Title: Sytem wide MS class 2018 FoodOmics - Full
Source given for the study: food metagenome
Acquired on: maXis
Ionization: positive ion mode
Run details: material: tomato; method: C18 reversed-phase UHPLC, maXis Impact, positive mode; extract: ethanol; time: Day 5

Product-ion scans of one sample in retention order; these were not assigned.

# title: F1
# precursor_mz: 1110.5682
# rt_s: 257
m/z	height
145.0483	6
163.0601	5
255.2098	6
273.2201	6
414.3337	5
474.3608	6
576.3898	15
577.3949	6
636.4123	22
637.4149	15
1032.5369	67
1033.5398	42
1034.5541	13
1035.5481	4
1092.5586	100
1093.5637	59
1094.5690	20
1108.5579	5

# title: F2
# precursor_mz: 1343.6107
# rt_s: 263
m/z	height
163.0591	10
273.2204	17
295.1013	13
325.1096	8
381.3154	7
399.3262	18
400.3286	5
413.3049	100
414.3074	29
415.3186	38
416.3281	8
417.3365	60
418.3365	16
549.3795	6
575.3585	18
576.3635	7
577.3743	11
579.3901	15

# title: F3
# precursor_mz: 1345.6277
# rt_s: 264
m/z	height
145.0496	2
163.0600	4
273.2210	3
295.1021	6
325.1128	4
413.3054	2
415.3207	100
416.3235	28
417.3333	11
577.3735	14
578.3757	5
579.3864	3

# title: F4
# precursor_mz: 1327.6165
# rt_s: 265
m/z	height
133.0499	3
145.0492	8
163.0600	13
181.1224	5
259.0810	4
295.1016	13
325.1123	7
397.3115	7
399.3253	9
415.3210	100
416.3238	28
417.3360	56
418.3389	14
577.3743	16
578.3771	6
579.3881	19
580.3923	5
709.4150	6

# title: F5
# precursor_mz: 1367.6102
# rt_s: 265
m/z	height
163.0602	8
295.1001	16
325.1120	11
401.3447	6
415.3195	51
416.3225	29
417.3335	54
418.3419	11
577.3758	26
578.3777	18
579.3858	28
580.3934	11
693.3047	8
711.4330	5
1033.5327	5
1034.5194	7
1365.6062	11
1367.6095	100

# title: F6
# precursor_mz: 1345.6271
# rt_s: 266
m/z	height
133.0497	3
145.0461	3
163.0583	3
259.0813	2
273.2216	4
295.1036	9
325.1167	3
401.3426	6
415.3203	100
416.3245	29
417.3323	12
418.3356	3
419.3544	2
577.3740	13
578.3770	5
579.3929	3
739.4308	2

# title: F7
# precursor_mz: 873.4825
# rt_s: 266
m/z	height
125.0952	7
163.0590	6
169.1208	10
181.1231	7
215.1797	13
255.2125	8
273.2193	5
397.3048	6
399.3292	10
415.3210	5
417.3346	8
435.2753	5
561.3730	8
577.3746	53
578.3738	19
579.3885	100
580.3921	43
581.4020	9

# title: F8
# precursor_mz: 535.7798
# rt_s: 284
m/z	height
138.1297	2
140.1419	2
145.0494	2
147.1190	2
161.1313	2
255.2129	2
273.2194	2
430.3705	7
457.2057	8
457.7056	5
460.7526	2
469.7566	2
470.2574	3
526.7738	13
527.2777	8
527.7773	4
528.2706	2
535.7792	100

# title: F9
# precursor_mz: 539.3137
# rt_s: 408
m/z	height
104.1075	26
146.9818	20
164.9915	4
337.2736	20
483.2484	100
484.2522	21
502.3220	3

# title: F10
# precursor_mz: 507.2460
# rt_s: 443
m/z	height
124.9380	18
142.9475	4
170.9779	50
205.0233	3
227.0042	9
245.0165	7
325.2130	4
461.2036	13
462.2059	5
479.2200	6
507.2463	100

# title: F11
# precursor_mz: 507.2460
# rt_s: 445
m/z	height
124.9378	10
170.9793	28
227.0021	5
325.2130	5
433.2102	4
461.2051	13
507.2458	100

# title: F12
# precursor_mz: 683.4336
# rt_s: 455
m/z	height
507.2466	5
683.4334	100

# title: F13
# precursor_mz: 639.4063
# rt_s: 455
m/z	height
184.0738	12
553.3095	2
639.4082	100

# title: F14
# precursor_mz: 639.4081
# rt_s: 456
m/z	height
184.0682	2
639.4084	100

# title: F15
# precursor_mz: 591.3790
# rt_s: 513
m/z	height
148.9967	25
465.3661	42
466.3785	10
483.3708	17
588.5502	36
589.4280	42
589.5530	8
591.3773	100

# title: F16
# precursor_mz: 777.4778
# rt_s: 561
m/z	height
203.0492	3
342.2394	4
347.0939	8
774.5008	4
777.4761	100

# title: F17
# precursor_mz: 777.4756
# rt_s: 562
m/z	height
146.9832	4
203.0544	5
331.0977	7
347.0974	14
349.1080	4
452.3619	5
597.4848	4
777.4763	100

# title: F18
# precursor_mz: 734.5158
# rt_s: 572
m/z	height
184.0698	5
734.5190	100

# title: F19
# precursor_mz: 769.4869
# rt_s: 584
m/z	height
195.0030	9
491.2593	12
519.2984	8
520.2978	4
769.4858	100

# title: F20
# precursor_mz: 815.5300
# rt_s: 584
m/z	height
184.0697	6
521.3063	9
522.3083	4
535.2869	6
631.5640	8
815.5287	100

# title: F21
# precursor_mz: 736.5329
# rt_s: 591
m/z	height
184.0719	3
733.5477	4
736.5345	100

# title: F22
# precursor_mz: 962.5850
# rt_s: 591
m/z	height
681.3443	7
682.3484	3
683.3558	6
684.3665	3
685.3654	2
736.5293	3
737.5352	1
799.5280	2
800.5381	2
962.5889	100

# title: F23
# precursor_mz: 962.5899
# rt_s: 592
m/z	height
681.3461	6
682.3449	2
683.3613	8
684.3707	3
799.5372	2
962.5894	100

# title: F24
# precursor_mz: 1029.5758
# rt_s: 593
m/z	height
683.3577	3
736.5299	12
737.5259	5
961.5872	100
962.5941	56
963.5871	16
964.5882	5
983.5734	4

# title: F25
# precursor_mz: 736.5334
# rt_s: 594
m/z	height
736.5337	100

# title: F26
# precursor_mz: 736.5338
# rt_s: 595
m/z	height
482.3080	1
736.5335	100

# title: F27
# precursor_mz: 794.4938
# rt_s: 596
m/z	height
226.9502	3
667.5351	4
736.5334	100
737.5374	41
738.5360	10

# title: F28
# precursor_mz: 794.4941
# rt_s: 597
m/z	height
736.5325	100
737.5335	53
738.5379	12
739.5413	4

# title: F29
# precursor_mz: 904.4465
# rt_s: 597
m/z	height
736.5335	100
737.5384	52
738.5372	15
773.5025	4

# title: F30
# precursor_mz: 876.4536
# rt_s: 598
m/z	height
736.5333	100
737.5386	59
738.5435	12
739.5391	4
873.4290	5

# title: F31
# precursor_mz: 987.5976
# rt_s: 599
m/z	height
681.3431	8
736.5231	5
987.6010	100

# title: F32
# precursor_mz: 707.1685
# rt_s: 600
m/z	height
707.1681	100

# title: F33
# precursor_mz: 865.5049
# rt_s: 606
m/z	height
299.0729	3
519.2933	13
520.2946	3
559.2870	3
797.5181	100
798.5201	56
799.5211	15
819.5000	4
820.5042	3

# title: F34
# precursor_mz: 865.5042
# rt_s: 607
m/z	height
519.2928	13
520.2949	3
559.2833	4
797.5176	100
798.5211	67
799.5234	17
800.5299	3
819.4919	2

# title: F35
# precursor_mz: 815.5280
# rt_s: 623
m/z	height
216.9193	2
377.2671	7
378.2694	2
461.2518	2
535.2813	2
745.4647	2
746.4769	2
813.4943	1
815.5271	100

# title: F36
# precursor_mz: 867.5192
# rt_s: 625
m/z	height
519.2897	6
521.3046	6
799.5335	100
800.5371	66
801.5405	16
802.5472	4
821.5092	2

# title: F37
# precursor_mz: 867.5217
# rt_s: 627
m/z	height
519.2914	5
521.3062	7
799.5323	100
800.5345	53
801.5381	14
802.5436	3
821.5097	3
822.5209	2

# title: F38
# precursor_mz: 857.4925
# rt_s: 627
m/z	height
519.2917	4
521.3094	5
799.4470	4
799.5346	100
800.5308	56
801.5328	15
802.5406	6

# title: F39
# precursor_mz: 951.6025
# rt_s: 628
m/z	height
681.3405	3
745.4667	3
951.6009	100

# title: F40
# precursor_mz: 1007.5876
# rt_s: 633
m/z	height
939.6008	100
940.6047	63
941.6032	19
942.6041	5
961.5822	3

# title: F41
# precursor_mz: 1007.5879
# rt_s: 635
m/z	height
837.5026	6
939.6000	100
940.6036	50
941.6010	13
942.6038	5

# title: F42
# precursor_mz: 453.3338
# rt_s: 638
m/z	height
184.8909	5
187.0367	100
188.0378	11
453.3318	19

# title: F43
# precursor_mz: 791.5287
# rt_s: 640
m/z	height
226.9501	4
377.2639	6
791.5274	100

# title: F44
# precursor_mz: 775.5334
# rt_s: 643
m/z	height
216.9211	5
295.8966	4
317.8728	3
337.2725	9
495.2847	4
497.3080	7
519.2905	6
520.2940	5
651.4647	16
652.4622	5
773.4464	4
773.5096	12
775.5340	100

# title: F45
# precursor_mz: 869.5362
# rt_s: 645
m/z	height
521.3077	10
561.2960	3
801.5480	100
802.5500	52
803.5565	14
804.5638	3
823.5278	3

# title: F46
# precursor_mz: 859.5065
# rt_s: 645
m/z	height
521.3069	7
522.3109	2
801.5484	100
802.5520	52
803.5541	11
857.5739	3

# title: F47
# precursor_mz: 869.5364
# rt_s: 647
m/z	height
521.3058	8
561.3044	4
801.5485	100
802.5541	61
803.5547	16
804.5530	4
824.5317	2

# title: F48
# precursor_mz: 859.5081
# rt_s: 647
m/z	height
216.9181	3
521.3104	4
522.3128	2
801.5489	100
802.5503	52
803.5527	11
804.5556	3
857.5638	3

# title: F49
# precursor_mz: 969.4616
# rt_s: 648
m/z	height
745.4703	5
801.5494	100
802.5500	50
803.5530	16
965.6205	13
966.6255	10
967.6191	6

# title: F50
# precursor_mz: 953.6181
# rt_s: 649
m/z	height
216.9218	4
953.6169	100

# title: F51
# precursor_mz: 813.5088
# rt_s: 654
m/z	height
216.9201	4
317.8774	4
533.2679	9
557.2672	23
558.2755	6
745.4766	14
746.4859	10
813.5063	100

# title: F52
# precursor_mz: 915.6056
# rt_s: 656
m/z	height
216.9235	3
226.9481	2
659.3734	6
660.3594	2
745.4752	3
746.4770	3
747.4952	2
861.4791	3
915.6024	100

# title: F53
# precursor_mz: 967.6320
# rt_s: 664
m/z	height
687.3918	3
967.6354	100

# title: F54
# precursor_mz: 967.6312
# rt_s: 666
m/z	height
683.3539	2
687.3935	3
777.5472	8
778.5496	5
967.6324	100

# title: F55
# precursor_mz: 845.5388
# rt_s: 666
m/z	height
497.3076	4
521.3001	5
777.5490	100
778.5558	59
779.5531	13
780.5558	4

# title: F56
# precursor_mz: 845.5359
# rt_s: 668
m/z	height
497.3070	6
521.3018	7
589.3442	4
777.5475	100
778.5521	59
779.5679	11

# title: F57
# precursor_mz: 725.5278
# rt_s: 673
m/z	height
148.9964	28
216.9208	6
226.9497	8
575.4995	11
577.5144	8
597.4854	22
598.4790	9
599.4977	7
601.4922	8
615.4985	5
722.4858	5
723.4948	25
725.5311	100

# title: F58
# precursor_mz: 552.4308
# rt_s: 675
m/z	height
121.1001	4
147.1187	4
175.1482	3
185.1339	3
197.1336	5
243.2094	3
550.6292	100

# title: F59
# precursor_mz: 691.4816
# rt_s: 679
m/z	height
148.9966	59
158.9620	6
226.9494	6
284.1178	3
295.8929	4
317.8752	5
583.4896	9
691.4832	100

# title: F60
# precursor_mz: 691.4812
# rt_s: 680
m/z	height
90.9752	2
148.9971	67
158.9626	3
167.0062	4
216.9182	3
226.9529	4
284.1150	5
317.8734	3
565.4713	2
583.4840	7
584.4845	3
691.4822	100
